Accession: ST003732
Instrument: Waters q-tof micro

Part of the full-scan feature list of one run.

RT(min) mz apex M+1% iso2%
4.44 691.543 3.1e4 40 -
4.44 886.635 1.3e4 68 17
4.44 766.573 4.0e5 47 17
4.44 778.542 2.3e4 48 -
4.45 806.570 3.8e4 50 -
4.45 690.535 8.0e4 - -
4.47 810.604 7.9e5 48 13
4.47 720.557 8.0e5 41 10
4.47 848.617 1.3e4 - -
4.48 860.620 2.9e4 54 19
4.48 822.604 5.7e4 54 15
4.49 742.542 1.4e5 44 14
4.49 797.595 3.9e4 29 -
4.49 769.561 2.5e4 35 -
4.49 746.572 1.6e6 43 11
4.49 746.847 1.5e4 - -
4.51 506.495 1.2e5 38 6
4.51 524.506 1.9e4 34 9
4.52 766.543 1.2e5 50 -
4.52 772.588 6.3e5 46 13
4.52 714.544 1.9e4 40 -
4.52 818.584 1.3e4 - -
4.53 692.561 6.2e5 39 10
4.54 820.624 8.4e4 56 -
4.54 816.591 2.5e4 51 -
4.54 794.609 8.7e5 48 14
4.55 768.593 1.5e6 47 12
4.55 790.575 4.1e4 47 -
4.55 655.568 3.3e4 46 12
4.55 915.599 1.7e4 50 18
4.56 793.562 2.3e4 - -
4.57 740.559 3.1e4 43 -
4.57 538.521 1.2e4 43 -
4.57 860.619 5.6e4 58 18
4.57 718.577 1.3e6 41 11
4.57 832.585 2.5e4 55 -
4.57 717.558 2.4e4 - -
4.58 810.604 9.6e5 49 14
4.58 629.552 7.9e4 47 10
4.58 702.590 1.9e4 50 14
